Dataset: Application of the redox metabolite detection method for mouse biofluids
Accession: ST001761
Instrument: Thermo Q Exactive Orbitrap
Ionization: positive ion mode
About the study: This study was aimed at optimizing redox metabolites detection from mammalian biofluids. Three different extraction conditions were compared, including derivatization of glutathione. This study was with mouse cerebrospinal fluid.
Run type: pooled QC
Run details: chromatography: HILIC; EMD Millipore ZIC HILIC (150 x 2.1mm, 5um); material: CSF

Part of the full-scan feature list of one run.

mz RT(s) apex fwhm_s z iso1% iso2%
134.118 380 4.5e4 36 - - -
158.118 380 3.9e4 83 - - -
143.040 380 2.4e4 9 - - -
824.768 380 2.3e4 15 - - -
154.050 382 4.8e4 59 - - -
168.150 382 2.7e4 27 - - -
123.080 382 2.6e4 12 - - -
318.950 383 9.1e4 11 - - -
566.941 383 5.9e4 15 - - -
275.258 383 3.2e4 11 - - -
148.988 383 2.6e4 6 - - -
400.350 383 2.2e4 20 - - -
384.978 385 8.1e4 14 - - -
186.944 385 5.2e4 11 - - -
129.018 385 4.9e4 12 - - -
254.985 385 3.7e4 12 - - -
231.995 385 3.5e4 11 - - -
354.123 385 3.0e4 35 - - -
172.141 385 3.0e4 44 - - -
447.012 385 1.9e4 11 - - -
256.093 386 7.6e4 17 - - -
337.143 386 2.4e4 26 - - -
538.004 388 3.7e4 15 - - -
221.074 388 2.8e4 36 - - -
436.304 388 2.8e4 29 - - -
170.118 388 2.7e4 12 - - -
205.137 388 2.7e4 20 - - -
346.310 388 2.6e4 23 - - -
194.102 388 2.6e4 24 - - -
135.080 388 2.2e4 11 - - -
196.126 388 2.2e4 6 - - -
131.086 388 2.0e4 9 - - -
266.074 391 9.9e4 18 - - -
199.063 391 3.4e4 18 - - -
173.154 391 2.7e4 14 - - -
156.102 391 2.1e4 12 - - -
142.086 392 3.4e4 69 - - -
222.097 394 4.8e4 66 - - -
169.170 394 3.4e4 117 - - -
487.178 394 3.3e4 12 - - -
182.165 394 3.2e4 96 - - -
439.382 394 2.1e4 12 - - -
180.102 394 2.0e4 14 - - -
251.047 396 3.7e4 278 - - -
326.378 396 3.5e4 96 - - -
334.338 396 2.7e4 35 - - -
300.201 396 2.2e4 14 - - -
127.075 396 2.1e4 20 - - -
218.988 396 1.9e4 12 - - -
138.103 397 3.2e4 11 - - -
221.139 397 2.6e4 33 - - -
370.432 397 2.5e4 17 - - -
249.206 397 2.4e4 41 - - -
246.095 399 4.6e4 32 - - -
433.109 399 3.0e4 14 - - -
404.236 399 3.0e4 8 - - -
200.201 399 2.8e4 35 - - -
139.087 399 2.4e4 48 - - -
214.071 399 2.3e4 17 - - -
223.064 399 2.2e4 20 - - -
157.122 399 2.2e4 36 - - -
245.161 400 5.9e4 20 - - -
144.987 400 4.9e4 48 - - -
143.082 400 3.6e4 56 - - -
232.082 400 2.9e4 54 - - -
469.017 400 2.9e4 27 - - -
305.303 400 2.7e4 42 - - -
230.175 400 2.7e4 20 - - -
74.099 400 2.5e4 8 - - -
79.021 400 1.8e4 9 - - -
224.113 402 1.1e5 24 - - -
190.972 402 5.0e4 29 - - -
176.001 402 3.4e4 12 - - -
752.514 402 3.0e4 51 - - -
158.190 402 2.6e4 26 - - -
170.165 403 5.6e4 122 - - -
466.981 403 4.1e4 23 - - -
275.258 403 3.6e4 92 - - -
115.075 403 3.0e4 81 - - -
173.201 403 2.7e4 20 - - -
157.061 405 9.0e4 26 - - -
665.015 405 4.4e4 18 - - -
205.118 405 3.2e4 12 - - -
214.253 405 3.0e4 51 - - -
444.404 405 2.8e4 12 - - -
376.060 405 2.3e4 17 - - -
367.143 406 9.0e4 17 - - -
267.058 406 4.9e4 18 - - -
340.972 406 4.5e4 29 - - -
128.071 406 2.6e4 45 - - -
173.154 406 2.6e4 14 - - -
238.180 406 2.4e4 14 - - -
123.080 406 2.4e4 36 - - -
135.080 406 2.2e4 12 - - -
554.980 406 2.2e4 14 - - -
111.055 406 2.1e4 29 - - -
303.082 408 4.0e4 15 - - -
227.086 408 3.6e4 18 - - -
293.174 408 3.0e4 20 - - -
165.113 408 2.8e4 78 - - -
832.239 408 2.8e4 27 - - -
122.060 408 2.3e4 47 - - -
156.102 408 2.2e4 15 - - -
199.071 409 5.3e4 17 - - -
202.119 409 3.8e4 29 - - -
194.048 409 3.5e4 24 - - -
126.055 409 2.8e4 69 - - -
126.091 409 2.6e4 44 - - -
152.057 411 4.9e4 23 - - -
186.076 411 4.3e4 45 - - -
153.127 411 2.2e4 9 - - -
196.980 412 8.3e4 47 - - -
166.107 412 6.7e4 30 - - -
521.381 412 4.8e4 98 - - -
239.064 412 4.6e4 17 - - -
533.387 412 3.9e4 105 - - -
404.236 412 3.0e4 14 - - -
422.384 412 2.6e4 20 - - -
148.097 414 3.7e4 45 - - -
387.103 414 3.4e4 60 - - -
193.159 414 2.3e4 15 - - -
212.164 414 2.1e4 11 - - -
182.190 415 7.9e4 74 - - -
217.107 415 3.2e4 99 - - -
221.138 415 2.8e4 59 - - -
195.038 415 2.7e4 18 - - -
221.111 415 2.7e4 14 - - -
601.522 415 2.7e4 35 - - -
448.991 415 2.6e4 36 - - -
223.064 415 2.5e4 12 - - -
177.113 415 2.4e4 27 - - -
152.118 415 2.2e4 24 - - -
111.117 415 2.2e4 18 - - -
113.964 417 2.6e4 71 - - -
280.150 418 2.7e4 9 - - -
493.349 420 4.2e4 72 - - -
141.051 420 3.6e4 92 - - -
200.201 420 3.0e4 38 - - -
160.097 420 2.7e4 20 - - -
257.074 421 1.1e5 18 - - -
203.139 421 1.0e5 18 - - -
243.170 421 9.4e4 18 - - -
456.162 421 8.7e4 14 - - -
129.102 421 6.7e4 18 - - -
358.980 421 5.8e4 96 - - -
175.071 421 4.6e4 18 - - -
177.055 421 3.6e4 267 - - -
273.048 421 3.2e4 17 - - -
155.010 421 3.0e4 9 - - -
220.182 421 2.8e4 72 - - -
158.045 421 2.8e4 12 - - -
449.294 421 2.8e4 14 - - -
360.977 421 2.7e4 47 - - -
288.253 421 2.3e4 11 - - -
417.376 421 2.3e4 21 - - -
418.961 421 2.1e4 14 - - -
307.113 421 2.1e4 15 - - -
435.300 423 7.3e4 213 1 29 -
144.927 423 6.5e4 36 - - -
261.121 423 3.7e4 134 - - -
240.109 423 3.4e4 32 - - -
297.069 423 3.0e4 21 - - -
231.159 423 2.7e4 32 - - -
160.181 423 2.7e4 6 - - -
340.267 423 2.6e4 23 - - -
333.300 423 2.4e4 24 - - -
355.116 423 2.3e4 26 - - -
317.149 423 2.3e4 17 - - -
850.783 423 2.3e4 12 - - -
372.319 423 2.0e4 17 - - -
72.081 424 7.5e4 26 - - -
177.051 424 4.7e4 17 - - -
139.087 424 2.5e4 11 - - -
229.043 424 2.1e4 17 - - -
238.180 424 2.0e4 14 - - -
262.143 424 2.0e4 18 - - -
243.965 426 5.4e4 38 - - -
215.036 426 3.1e4 33 - - -
145.024 426 2.9e4 12 - - -
231.059 426 2.6e4 17 - - -
118.065 426 2.4e4 14 - - -
123.097 427 3.3e4 14 - - -
273.253 427 3.0e4 53 - - -
173.154 427 2.8e4 23 - - -
444.308 427 2.8e4 14 - - -
148.025 429 5.8e4 186 - - -
358.201 429 3.8e4 217 - - -
169.086 429 3.2e4 8 - - -
760.219 429 2.7e4 63 - - -
299.085 429 2.6e4 12 - - -
496.421 429 2.4e4 29 - - -
154.098 429 2.2e4 8 - - -
259.190 429 2.2e4 12 - - -
344.228 429 1.8e4 24 - - -
139.018 430 6.7e4 62 - - -
220.177 430 2.6e4 39 - - -
261.108 432 3.5e4 11 - - -
557.246 432 2.9e4 47 - - -
197.154 432 2.7e4 12 - - -
127.123 432 2.6e4 9 - - -
